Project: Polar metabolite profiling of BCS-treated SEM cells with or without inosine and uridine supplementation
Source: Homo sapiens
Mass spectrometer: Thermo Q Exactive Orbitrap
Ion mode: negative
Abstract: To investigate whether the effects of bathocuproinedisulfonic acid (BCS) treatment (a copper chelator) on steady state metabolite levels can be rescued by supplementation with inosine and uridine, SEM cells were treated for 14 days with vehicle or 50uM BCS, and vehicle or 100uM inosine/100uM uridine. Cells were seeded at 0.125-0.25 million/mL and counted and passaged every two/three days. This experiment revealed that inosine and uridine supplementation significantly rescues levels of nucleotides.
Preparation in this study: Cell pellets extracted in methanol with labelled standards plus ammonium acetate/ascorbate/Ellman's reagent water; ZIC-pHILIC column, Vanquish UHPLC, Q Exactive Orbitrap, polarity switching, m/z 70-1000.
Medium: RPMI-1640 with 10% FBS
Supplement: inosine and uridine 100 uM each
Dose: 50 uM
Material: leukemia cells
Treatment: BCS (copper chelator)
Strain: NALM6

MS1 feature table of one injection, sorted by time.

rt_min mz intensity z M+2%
14.37 274.950 5.2e4 - -
14.37 419.047 3.4e4 - -
14.37 197.010 2.5e4 - -
14.39 373.041 1.6e5 1 -
14.39 401.057 2.5e4 - -
14.41 194.907 7.7e5 - -
14.41 85.004 3.6e4 - -
14.41 325.911 2.9e4 - -
14.41 240.052 2.8e4 - -
14.43 541.067 3.1e4 - -
14.45 127.005 6.4e5 - -
14.45 356.026 7.2e4 - -
14.45 503.981 4.6e4 - -
14.45 228.161 2.8e4 - -
14.45 403.052 2.6e4 - -
14.47 89.024 8.3e5 - -
14.47 220.937 5.8e4 - -
14.49 80.965 5.5e5 - -
14.49 197.997 5.2e4 - -
14.49 313.020 4.4e4 - -
14.49 210.932 3.9e4 - -
14.51 170.996 4.3e4 - -
14.51 368.055 4.2e4 - -
14.51 151.041 3.8e4 - -
14.51 350.860 3.5e4 - -
14.51 164.029 3.0e4 - -
14.53 507.062 9.0e4 - -
14.53 533.078 3.4e4 - -
14.53 207.030 3.2e4 - -
14.53 226.182 3.1e4 - -
14.55 477.052 3.0e4 - -
14.55 136.995 2.5e4 - -
14.57 294.904 3.4e4 - -
14.57 445.062 3.2e4 - -
14.61 197.997 4.9e4 - -
14.61 314.006 3.8e4 - -
14.61 715.944 3.8e4 - -
14.61 174.964 3.4e4 - -
14.61 156.945 3.1e4 - -
14.61 166.045 2.8e4 - -
14.61 127.041 2.8e4 - -
14.61 173.083 2.7e4 - -
14.63 128.037 1.5e6 - -
14.63 385.007 5.0e4 - -
14.63 184.026 3.8e4 - -
14.63 159.067 2.9e4 - -
14.63 102.020 2.8e4 - -
14.65 381.970 2.4e5 - -
14.65 178.052 3.5e4 - -
14.65 196.904 3.5e4 - -
14.67 382.965 1.9e5 - -
14.67 417.067 8.0e4 - -
14.67 230.980 7.6e4 - -
14.67 155.990 5.8e4 - -
14.67 273.883 4.7e4 - -
14.67 335.026 3.8e4 - -
14.69 185.988 4.0e5 - -
14.69 531.976 4.0e4 - -
14.71 384.003 3.5e5 - -
14.71 231.973 5.9e4 - -
14.71 381.988 3.4e4 - -
14.71 293.997 3.3e4 - -
14.71 317.015 3.0e4 - -
14.71 216.052 2.6e4 - -
14.73 127.005 6.7e5 - -
14.73 141.021 1.5e5 - -
14.73 225.005 2.7e4 - -
14.73 215.014 2.6e4 - -
14.75 394.944 3.7e4 - -
14.75 168.083 2.5e4 - -
14.77 254.982 1.1e6 1 6
14.77 229.977 1.1e6 - -
14.77 80.965 5.5e5 - -
14.77 275.041 1.1e5 - -
14.77 298.987 6.3e4 - -
14.77 243.062 3.0e4 - -
14.77 468.959 2.9e4 - -
14.77 431.047 2.6e4 - -
14.77 181.993 2.5e4 - -
14.79 127.005 6.2e5 - -
14.79 257.925 5.9e4 - -
14.79 479.068 5.1e4 - -
14.79 494.889 4.3e4 - -
14.79 196.977 3.1e4 - -
14.81 89.024 7.7e5 - -
14.81 372.971 1.6e5 - -
14.81 369.003 9.8e4 - -
14.81 305.015 4.8e4 - -
14.81 325.014 4.2e4 - -
14.81 572.001 3.5e4 - -
14.81 150.003 3.0e4 - -
14.81 211.019 2.7e4 - -
14.81 222.041 2.7e4 - -
14.81 175.052 2.6e4 - -
14.83 375.038 4.6e4 - -
14.83 398.967 3.5e4 - -
14.83 442.962 3.4e4 - -
14.83 391.033 2.7e4 - -
14.85 128.000 3.4e4 - -
14.85 238.892 3.0e4 - -
14.85 287.041 2.6e4 - -
14.85 379.052 2.6e4 - -
14.85 184.992 2.6e4 - -
14.87 383.967 4.0e4 - -
14.87 395.000 3.6e4 - -
14.87 92.027 3.3e4 - -
14.87 226.182 3.0e4 - -
14.87 233.031 2.8e4 - -
14.87 143.036 2.8e4 - -
14.89 390.031 7.1e4 - -
14.89 197.959 5.6e4 - -
14.89 203.021 3.6e4 - -
14.89 165.032 3.1e4 - -
14.89 224.057 2.8e4 - -
14.89 335.902 2.6e4 - -
14.89 312.894 2.5e4 - -
14.91 155.990 3.6e4 - -
14.91 180.031 3.5e4 - -
14.91 186.990 3.2e4 - -
14.91 244.987 2.9e4 - -
14.91 366.987 2.7e4 - -
14.91 176.943 2.6e4 - -
14.93 298.914 7.7e4 - -
14.93 175.019 6.1e4 - -
14.93 503.049 4.2e4 - -
14.93 169.027 2.9e4 - -
14.93 134.962 2.6e4 - -
14.95 128.037 1.4e6 - -
14.95 378.988 4.3e5 1 -
14.95 401.036 3.3e4 - -
14.95 216.052 3.2e4 - -
14.97 239.140 3.4e4 - -
14.97 157.052 3.4e4 - -
14.97 347.040 2.7e4 - -
14.97 215.020 2.7e4 - -
14.97 221.083 2.7e4 - -
14.99 89.024 7.8e5 - -
14.99 96.960 6.6e5 - -
14.99 334.998 3.3e4 - -
14.99 100.004 2.9e4 - -
14.99 230.986 2.5e4 - -
15.01 128.037 1.4e6 - -
15.01 152.982 4.2e4 - -
15.01 206.047 3.9e4 - -
15.01 159.067 3.7e4 - -
15.01 185.083 3.6e4 - -
15.01 166.052 3.0e4 - -
15.01 94.984 2.7e4 - -
15.01 166.045 2.5e4 - -
15.03 139.995 4.3e4 - -
15.03 288.975 3.8e4 - -
15.03 183.972 3.2e4 - -
15.03 289.028 3.0e4 - -
15.05 410.988 2.1e5 - -
15.05 510.885 8.6e4 - -
15.05 410.996 8.5e4 - -
15.05 410.923 6.9e4 - -
15.05 454.923 4.8e4 - -
15.05 242.961 4.4e4 - -
15.05 398.956 3.6e4 - -
15.05 824.929 3.0e4 - -
15.05 127.041 3.0e4 - -
15.05 336.869 3.0e4 - -
15.05 380.984 2.9e4 - -
15.07 426.955 2.9e5 - -
15.07 410.937 1.7e5 - -
15.07 235.171 4.4e4 - -
15.07 97.029 2.6e4 - -
15.09 168.985 4.3e5 - -
15.09 167.977 1.8e5 1 -
15.09 216.910 8.1e4 - -
15.09 508.926 6.6e4 - -
15.09 275.979 4.4e4 - -
15.09 355.042 3.6e4 - -
15.09 324.976 3.4e4 - -
15.09 228.161 3.3e4 - -
15.09 366.987 2.8e4 - -
15.09 199.955 2.5e4 - -
15.11 292.982 4.2e4 - -
15.11 204.031 3.7e4 - -
15.11 259.921 3.7e4 - -
15.11 264.899 3.4e4 - -
15.11 235.122 2.7e4 - -
15.13 212.973 2.3e5 - -
15.13 822.931 1.1e5 1 -
15.13 102.742 6.2e4 - -
15.13 150.003 3.7e4 - -
15.13 191.025 2.6e4 - -
15.15 96.960 6.4e5 - -
15.15 322.980 2.4e5 1 -
15.15 218.945 3.8e4 - -
15.15 319.969 3.2e4 - -
15.15 211.019 3.0e4 - -
15.15 527.957 2.9e4 - -
15.15 192.031 2.7e4 - -
15.17 432.942 1.1e5 - -
15.17 320.896 7.1e4 - -
15.17 427.958 5.5e4 - -
15.17 153.993 5.3e4 - -
15.17 488.937 4.1e4 - -
15.17 225.005 3.2e4 - -
15.17 174.948 3.2e4 - -
15.17 511.887 3.1e4 - -
15.17 169.989 3.1e4 - -
15.17 176.934 2.9e4 - -
15.17 151.041 2.9e4 - -
15.17 240.052 2.6e4 - -
15.19 806.936 8.0e4 - -
15.19 411.179 5.5e4 - -
15.19 533.059 5.4e4 - -
15.19 259.977 3.8e4 - -
15.19 85.004 3.4e4 - -
15.19 138.943 3.2e4 - -
15.19 281.249 2.9e4 - -
15.19 132.032 2.7e4 - -
15.19 322.005 2.7e4 - -
15.19 238.892 2.7e4 - -
15.21 89.024 8.1e5 - -
15.21 268.046 6.5e4 - -
15.21 151.052 4.4e4 - -
15.21 174.963 4.1e4 - -
15.21 155.948 3.0e4 - -
15.23 127.005 6.2e5 - -
15.23 410.736 5.4e4 - -
15.23 197.098 3.5e4 - -
15.23 317.015 3.4e4 - -
15.23 135.058 2.9e4 - -
15.23 217.977 2.7e4 - -
15.23 134.917 2.5e4 - -
15.25 228.999 1.6e5 - -
15.25 336.011 5.6e4 - -
15.25 291.953 5.4e4 - -
15.25 164.985 3.9e4 - -
15.25 333.010 3.3e4 - -
15.25 169.026 2.5e4 - -
15.25 394.757 2.5e4 - -
15.27 171.001 2.6e4 - -
15.29 282.993 4.2e4 - -
15.29 220.147 3.6e4 - -
15.29 104.036 3.1e4 - -
15.29 226.182 2.8e4 - -
15.31 94.983 2.7e4 - -
15.31 258.008 2.6e4 - -
15.33 335.008 3.9e5 - -
15.33 280.903 4.6e4 - -
15.33 118.024 3.6e4 - -
15.33 207.031 3.0e4 - -
15.33 126.906 2.8e4 - -
15.33 314.006 2.8e4 - -
15.33 293.997 2.6e4 - -
15.33 277.056 2.6e4 - -
15.35 258.921 1.8e5 - -
15.35 271.987 1.5e5 - -
15.35 312.894 3.9e4 - -
15.35 276.932 3.5e4 - -
15.35 124.005 2.8e4 - -
15.35 281.249 2.7e4 - -
15.35 392.863 2.5e4 - -
15.37 173.083 3.3e4 - -
15.37 217.977 3.0e4 - -
15.39 127.053 2.9e4 - -
15.39 231.992 2.9e4 - -
15.41 96.960 7.1e5 - -
15.41 358.881 3.9e4 - -
15.41 237.004 3.1e4 - -
15.43 141.003 2.2e5 - -
15.43 444.965 1.2e5 - -
15.45 389.047 4.7e4 - -
15.45 336.869 3.6e4 - -
15.45 235.171 3.2e4 - -
15.47 184.992 7.6e4 - -
15.47 182.994 4.2e4 - -
15.47 185.083 2.8e4 - -
15.47 354.879 2.8e4 - -
15.47 104.036 2.7e4 - -
15.49 128.037 1.4e6 - -
15.49 444.947 3.7e5 - -
15.49 272.883 2.6e5 - -
15.49 245.954 1.1e5 - -
15.49 365.994 8.4e4 - -
15.49 501.216 3.6e4 - -
15.51 277.943 2.3e5 - -
15.51 175.018 6.0e4 - -
15.51 446.943 5.6e4 - -
15.51 166.045 3.0e4 - -
15.53 359.026 8.2e4 - -
15.53 593.977 4.4e4 - -
15.53 94.977 3.1e4 - -
15.53 178.052 2.8e4 - -
15.53 193.025 2.5e4 - -
15.55 138.003 6.6e4 - -
15.55 445.951 6.6e4 - -
15.55 201.982 4.9e4 - -
15.55 197.997 4.6e4 - -
15.55 140.000 3.8e4 - -
15.55 279.939 2.8e4 - -
15.55 169.027 2.7e4 - -
15.55 137.045 2.7e4 - -
15.55 224.057 2.7e4 - -
15.55 401.036 2.5e4 - -
15.57 128.037 1.4e6 - -
15.57 549.932 6.2e4 - -
15.57 185.970 4.5e4 - -
15.57 408.003 4.4e4 - -
15.57 341.109 3.3e4 - -
15.57 398.967 3.0e4 - -
15.57 201.005 2.5e4 - -
15.59 394.944 5.8e4 - -
15.59 138.972 3.3e4 - -
15.59 261.062 3.0e4 - -
15.59 163.053 2.9e4 - -
15.59 144.977 2.5e4 - -
15.61 389.475 2.7e5 2 -
15.61 274.003 6.7e4 - -
15.61 383.968 3.5e4 - -
15.61 194.047 3.5e4 - -
15.63 779.962 2.7e5 1 24
15.63 245.972 2.1e5 - -
15.63 790.941 8.0e4 - -
15.63 247.987 5.3e4 - -
15.63 586.993 4.1e4 - -
15.63 174.938 3.8e4 - -
15.63 352.014 3.2e4 - -
15.63 450.948 3.2e4 - -
15.63 244.987 2.8e4 - -
15.65 195.907 1.4e5 - -
15.65 336.898 8.7e4 - -
15.65 184.962 4.4e4 - -
15.67 468.959 3.9e4 - -
15.67 244.994 3.7e4 - -
15.67 278.947 2.5e4 - -
15.69 570.998 1.5e5 1 -
15.69 273.883 5.1e4 - -
15.69 196.904 4.7e4 - -
15.69 428.933 4.1e4 - -
15.69 417.031 2.6e4 - -
15.69 124.005 2.5e4 - -
15.71 192.912 4.7e4 - -
15.71 224.057 3.8e4 - -
15.71 287.004 2.8e4 - -
15.71 513.165 2.6e4 - -
15.73 80.965 5.0e5 - -
15.73 499.149 4.3e4 - -
15.73 301.020 3.8e4 - -
15.73 368.055 3.2e4 - -
15.73 234.922 2.6e4 - -
15.75 363.977 5.7e5 - -
15.75 157.052 2.8e4 - -
15.77 314.006 3.7e4 - -
15.77 388.892 3.2e4 - -
15.77 124.989 3.2e4 - -
15.79 221.083 3.0e4 - -
15.79 139.053 2.6e4 - -
15.81 129.021 1.6e6 - -
15.81 138.021 5.6e5 - -
15.81 364.981 7.3e4 - -
15.81 175.018 5.9e4 - -
15.81 485.134 3.8e4 - -
15.81 391.982 3.1e4 - -
15.81 189.042 2.9e4 - -
15.83 80.965 5.0e5 - -
15.83 288.950 6.5e4 - -
15.83 309.985 3.4e4 - -
15.83 293.997 3.0e4 - -
15.85 276.932 3.3e4 - -
15.85 91.040 2.6e4 - -
15.87 405.031 1.3e5 - -
15.87 389.986 4.5e4 - -
15.87 94.984 2.5e4 - -
15.89 394.986 7.1e4 - -
15.89 353.975 4.0e4 - -
15.89 187.026 3.8e4 - -
15.89 414.845 3.3e4 - -
15.91 129.021 1.6e6 - -
15.91 128.037 1.4e6 - -
15.91 350.861 4.1e4 - -
15.91 258.008 3.1e4 - -
15.93 381.988 5.5e5 - -
15.93 127.005 4.9e5 - -
15.93 112.990 1.8e5 - -
15.93 175.018 5.6e4 - -
15.93 309.916 4.3e4 - -
15.93 395.000 3.9e4 - -
15.93 330.980 3.6e4 - -
15.93 193.025 3.5e4 - -
15.93 229.987 3.0e4 - -
15.93 513.164 2.7e4 - -
15.95 229.959 5.0e4 - -
15.95 77.970 2.7e4 - -
15.95 165.032 2.7e4 - -
15.95 175.036 2.5e4 - -
15.97 297.883 3.4e4 - -
15.97 337.998 3.2e4 - -
15.97 310.878 2.6e4 - -
15.99 550.919 4.3e4 - -
15.99 136.995 3.1e4 - -
15.99 487.200 2.8e4 - -
15.99 228.161 2.7e4 - -
16.01 382.991 8.9e4 - -
16.01 168.837 3.5e4 - -
